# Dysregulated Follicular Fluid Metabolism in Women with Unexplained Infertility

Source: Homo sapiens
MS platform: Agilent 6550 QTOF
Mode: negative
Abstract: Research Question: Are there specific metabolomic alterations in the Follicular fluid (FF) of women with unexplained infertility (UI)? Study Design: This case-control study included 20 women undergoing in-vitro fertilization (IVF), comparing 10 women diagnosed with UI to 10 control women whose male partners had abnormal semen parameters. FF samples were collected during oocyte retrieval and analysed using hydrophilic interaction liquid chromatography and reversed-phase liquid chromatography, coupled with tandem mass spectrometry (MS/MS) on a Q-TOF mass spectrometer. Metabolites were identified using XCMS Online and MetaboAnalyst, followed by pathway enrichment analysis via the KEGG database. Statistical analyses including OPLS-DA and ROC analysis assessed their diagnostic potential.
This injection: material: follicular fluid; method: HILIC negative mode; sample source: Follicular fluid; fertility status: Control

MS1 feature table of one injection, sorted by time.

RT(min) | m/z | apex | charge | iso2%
14.30 | 394.8438 | 4.7e2 | - | -
14.30 | 401.1972 | 3.6e2 | - | -
14.30 | 187.0959 | 3.3e2 | - | -
14.33 | 148.0395 | 8.8e2 | - | -
14.33 | 588.1085 | 7.3e2 | - | -
14.33 | 145.0591 | 5.8e2 | - | -
14.33 | 486.2805 | 5.6e2 | - | -
14.33 | 142.0140 | 3.2e2 | - | -
14.39 | 437.3249 | 8.3e2 | - | -
14.39 | 483.3657 | 7.5e2 | - | -
14.39 | 293.0283 | 6.7e2 | - | -
14.39 | 340.8759 | 5.2e2 | - | -
14.39 | 254.0429 | 5.1e2 | - | -
14.39 | 298.0311 | 4.8e2 | - | -
14.39 | 360.8763 | 4.3e2 | - | -
14.39 | 161.0453 | 4.2e2 | - | -
14.39 | 149.0959 | 3.7e2 | - | -
14.44 | 253.0191 | 9.8e2 | - | -
14.44 | 118.0302 | 8.4e2 | - | -
14.44 | 439.3363 | 6.9e2 | - | -
14.44 | 118.0496 | 6.8e2 | - | -
14.44 | 233.0019 | 6.3e2 | - | -
14.44 | 212.8857 | 5.4e2 | - | -
14.44 | 348.9935 | 4.9e2 | - | -
14.44 | 131.0495 | 4.2e2 | - | -
14.49 | 347.0936 | 9.8e2 | - | -
14.49 | 294.8779 | 9.3e2 | - | -
14.49 | 644.2440 | 8.5e2 | - | -
14.49 | 304.9964 | 5.3e2 | - | -
14.49 | 318.0413 | 5.0e2 | - | -
14.49 | 355.1096 | 4.9e2 | - | -
14.49 | 263.0210 | 4.5e2 | - | -
14.49 | 372.1028 | 3.9e2 | - | -
14.53 | 283.0404 | 7.6e2 | - | -
14.53 | 200.9943 | 6.6e2 | - | -
14.53 | 345.9974 | 6.6e2 | - | -
14.53 | 285.0395 | 6.2e2 | - | -
14.53 | 627.3740 | 5.6e2 | - | -
14.53 | 396.1926 | 5.0e2 | - | -
14.53 | 276.0441 | 4.6e2 | - | -
14.53 | 246.0566 | 4.1e2 | - | -
14.53 | 122.0234 | 4.0e2 | - | -
14.59 | 489.3560 | 9.3e2 | - | -
14.59 | 132.0300 | 7.9e2 | - | -
14.59 | 305.0466 | 5.9e2 | - | -
14.59 | 138.0191 | 5.1e2 | - | -
14.59 | 270.7988 | 4.8e2 | - | -
14.59 | 126.0275 | 4.8e2 | - | -
14.62 | 351.2538 | 9.3e2 | - | -
14.62 | 385.2039 | 8.7e2 | - | -
14.62 | 123.0185 | 8.2e2 | - | -
14.62 | 374.8466 | 7.3e2 | - | -
14.62 | 397.2185 | 6.9e2 | - | -
14.62 | 112.0393 | 6.6e2 | - | -
14.62 | 226.9944 | 5.8e2 | - | -
14.62 | 255.9125 | 4.6e2 | - | -
14.62 | 343.0589 | 3.4e2 | - | -
14.67 | 132.0453 | 5.8e2 | - | -
14.67 | 461.3226 | 5.6e2 | - | -
14.67 | 312.2268 | 5.5e2 | - | -
14.67 | 139.0135 | 4.7e2 | - | -
14.67 | 319.0898 | 4.6e2 | - | -
14.67 | 509.3817 | 4.5e2 | - | -
14.67 | 318.0352 | 4.1e2 | - | -
14.67 | 418.1240 | 3.1e2 | - | -
14.71 | 541.2626 | 9.0e2 | - | -
14.71 | 306.0744 | 8.4e2 | - | -
14.71 | 122.9751 | 6.4e2 | - | -
14.71 | 294.1770 | 5.7e2 | - | -
14.71 | 230.9886 | 5.5e2 | - | -
14.71 | 235.0358 | 5.0e2 | - | -
14.71 | 363.2522 | 4.7e2 | - | -
14.71 | 154.9958 | 4.7e2 | - | -
14.71 | 485.3811 | 3.5e2 | - | -
14.77 | 267.0095 | 8.3e2 | - | -
14.77 | 182.9891 | 7.1e2 | - | -
14.77 | 324.0689 | 5.0e2 | - | -
14.77 | 164.0327 | 4.8e2 | - | -
14.77 | 527.2118 | 4.6e2 | - | -
14.81 | 178.8814 | 8.7e2 | - | -
14.81 | 195.0368 | 8.6e2 | - | -
14.81 | 389.0786 | 7.9e2 | - | -
14.81 | 258.8823 | 7.9e2 | - | -
14.81 | 216.9932 | 7.8e2 | - | -
14.81 | 197.0039 | 6.7e2 | - | -
14.81 | 261.0544 | 6.0e2 | - | -
14.81 | 200.9428 | 5.8e2 | - | -
14.81 | 155.9468 | 5.8e2 | - | -
14.81 | 239.0908 | 5.8e2 | - | -
14.81 | 256.9100 | 5.5e2 | - | -
14.81 | 213.0035 | 5.2e2 | - | -
14.81 | 434.0689 | 3.7e2 | - | -
14.81 | 169.0604 | 3.7e2 | - | -
14.88 | 259.0217 | 9.9e2 | - | -
14.88 | 115.0387 | 6.8e2 | - | -
14.88 | 314.1674 | 6.7e2 | - | -
14.88 | 348.9992 | 5.5e2 | - | -
14.88 | 355.1009 | 5.5e2 | - | -
14.88 | 242.9884 | 5.4e2 | - | -
14.88 | 353.2657 | 5.3e2 | - | -
14.88 | 377.0814 | 5.0e2 | - | -
14.88 | 479.1125 | 4.8e2 | - | -
14.88 | 262.8988 | 4.5e2 | - | -
14.88 | 168.9624 | 3.7e2 | - | -
14.88 | 336.8885 | 3.4e2 | - | -
14.94 | 212.0222 | 1.1e3 | - | -
14.94 | 220.9872 | 7.7e2 | - | -
14.94 | 153.0191 | 6.6e2 | - | -
14.94 | 535.3980 | 5.1e2 | - | -
14.94 | 246.0926 | 3.5e2 | - | -
14.97 | 369.1274 | 1.0e3 | - | -
14.97 | 147.0276 | 9.5e2 | - | -
14.97 | 274.0478 | 9.5e2 | - | -
14.97 | 327.1810 | 9.4e2 | - | -
14.97 | 200.9967 | 8.1e2 | - | -
14.97 | 337.2041 | 5.4e2 | - | -
14.97 | 178.9434 | 5.0e2 | - | -
14.97 | 144.0449 | 4.3e2 | - | -
14.97 | 201.7975 | 4.1e2 | - | -
14.97 | 445.0691 | 3.8e2 | - | -
15.03 | 110.9819 | 1.1e3 | - | -
15.03 | 150.0295 | 9.4e2 | - | -
15.03 | 370.9958 | 9.3e2 | - | -
15.03 | 134.0184 | 7.6e2 | - | -
15.03 | 329.0920 | 7.5e2 | - | -
15.03 | 194.9890 | 6.2e2 | - | -
15.03 | 461.3266 | 6.2e2 | - | -
15.03 | 170.0157 | 5.1e2 | - | -
15.03 | 295.0017 | 4.9e2 | - | -
15.03 | 490.3609 | 4.0e2 | - | -
15.03 | 318.9975 | 3.7e2 | - | -
15.03 | 347.0035 | 3.7e2 | - | -
15.03 | 295.1321 | 3.4e2 | - | -
15.09 | 178.8831 | 1.0e3 | - | -
15.09 | 305.0424 | 6.9e2 | - | -
15.09 | 342.0971 | 5.0e2 | - | -
15.09 | 296.0772 | 3.4e2 | - | -
15.13 | 286.9126 | 7.6e2 | - | -
15.13 | 314.9787 | 7.4e2 | - | -
15.13 | 419.0777 | 7.3e2 | - | -
15.13 | 138.9139 | 7.1e2 | - | -
15.13 | 150.0259 | 6.9e2 | - | -
15.13 | 212.8879 | 5.6e2 | - | -
15.13 | 221.8350 | 5.6e2 | - | -
15.13 | 362.9925 | 4.3e2 | - | -
15.13 | 104.9269 | 3.7e2 | - | -
15.13 | 407.2802 | 3.3e2 | - | -
15.15 | 358.9822 | 9.7e2 | - | -
15.15 | 101.0235 | 7.2e2 | - | -
15.15 | 159.0275 | 7.2e2 | - | -
15.15 | 512.2898 | 7.0e2 | - | -
15.15 | 345.9979 | 6.1e2 | - | -
15.15 | 191.0547 | 4.5e2 | - | -
15.16 | 103.0021 | 1.1e3 | - | -
15.16 | 217.0286 | 1.1e3 | - | -
15.16 | 292.0304 | 1.0e3 | - | -
15.16 | 439.3419 | 8.5e2 | - | -
15.16 | 509.2738 | 5.9e2 | - | -
15.16 | 507.3675 | 5.9e2 | - | -
15.16 | 451.3419 | 3.9e2 | - | -
15.16 | 610.0586 | 3.5e2 | - | -
15.22 | 146.9859 | 7.8e2 | - | -
15.22 | 163.8382 | 5.5e2 | - | -
15.22 | 234.9934 | 5.0e2 | - | -
15.22 | 376.9938 | 5.0e2 | - | -
15.22 | 173.0040 | 4.7e2 | - | -
15.31 | 146.0240 | 8.7e2 | - | -
15.31 | 233.9236 | 8.5e2 | - | -
15.31 | 180.9905 | 7.7e2 | - | -
15.31 | 395.2749 | 6.7e2 | - | -
15.31 | 274.9974 | 6.2e2 | - | -
15.31 | 200.9423 | 6.1e2 | - | -
15.31 | 436.0845 | 6.0e2 | - | -
15.31 | 367.1560 | 3.9e2 | - | -
15.31 | 296.0816 | 3.5e2 | - | -
15.34 | 193.0332 | 1.0e3 | - | -
15.34 | 327.1786 | 9.2e2 | - | -
15.34 | 257.0750 | 8.6e2 | - | -
15.34 | 282.0373 | 7.8e2 | - | -
15.34 | 293.0262 | 7.4e2 | - | -
15.34 | 306.0746 | 6.4e2 | - | -
15.34 | 274.8821 | 5.8e2 | - | -
15.34 | 370.1190 | 5.5e2 | - | -
15.34 | 377.0847 | 5.1e2 | - | -
15.34 | 329.0899 | 4.3e2 | - | -
15.34 | 130.9932 | 4.1e2 | - | -
15.36 | 180.0317 | 7.4e2 | - | -
15.36 | 124.0063 | 7.4e2 | - | -
15.36 | 334.8741 | 5.9e2 | - | -
15.36 | 370.9993 | 5.0e2 | - | -
15.36 | 318.0982 | 4.5e2 | - | -
15.40 | 196.9839 | 1.0e3 | - | -
15.40 | 370.1747 | 7.0e2 | - | -
15.40 | 264.9877 | 6.1e2 | - | -
15.40 | 238.0503 | 5.6e2 | - | -
15.40 | 178.9414 | 5.2e2 | - | -
15.40 | 381.2315 | 3.9e2 | - | -
15.50 | 331.0610 | 9.4e2 | - | -
15.50 | 268.9848 | 8.2e2 | - | -
15.50 | 190.0346 | 7.9e2 | - | -
